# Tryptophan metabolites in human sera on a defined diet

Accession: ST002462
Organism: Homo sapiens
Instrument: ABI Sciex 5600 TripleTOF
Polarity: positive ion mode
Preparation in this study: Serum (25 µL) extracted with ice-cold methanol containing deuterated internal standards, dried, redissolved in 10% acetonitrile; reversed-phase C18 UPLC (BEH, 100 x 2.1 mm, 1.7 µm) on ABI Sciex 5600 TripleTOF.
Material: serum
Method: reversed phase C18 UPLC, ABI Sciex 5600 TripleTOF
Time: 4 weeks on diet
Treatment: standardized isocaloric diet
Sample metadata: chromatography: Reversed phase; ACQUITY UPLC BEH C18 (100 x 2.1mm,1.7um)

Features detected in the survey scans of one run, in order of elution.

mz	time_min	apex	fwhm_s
218.952	8.43	1.1e2	67
118.949	8.43	9.5e1	30
271.184	8.47	4.7e2	14
171.166	8.47	1.1e2	37
296.220	8.55	1.1e3	21
125.070	8.55	9.1e2	11
371.359	8.55	1.7e2	34
336.169	8.55	1.2e2	53
244.181	8.55	1.0e2	21
116.081	8.55	7.4e1	18
287.219	8.59	1.0e3	11
327.217	8.63	6.3e2	11
208.004	8.63	5.1e2	9
144.114	8.63	1.1e2	25
158.097	8.63	7.5e1	53
56.015	8.63	5.9e1	30
298.107	8.66	1.3e3	11
305.105	8.66	1.3e3	23
193.143	8.66	1.3e3	11
143.119	8.66	1.0e3	11
107.094	8.66	9.6e2	11
493.359	8.66	7.9e2	11
377.167	8.66	7.8e2	14
114.100	8.66	6.1e2	9
198.054	8.66	6.1e2	12
143.069	8.66	5.8e2	14
318.113	8.66	5.5e2	14
391.332	8.66	5.5e2	21
83.092	8.66	5.2e2	18
359.144	8.66	5.0e2	14
205.108	8.66	4.9e2	11
249.139	8.66	4.4e2	11
139.020	8.66	4.2e2	14
116.985	8.66	3.0e2	11
93.078	8.66	3.0e2	7
351.345	8.66	2.9e2	34
277.173	8.66	2.3e2	9
183.098	8.66	1.7e2	21
59.053	8.66	1.1e2	18
126.067	8.66	1.0e2	14
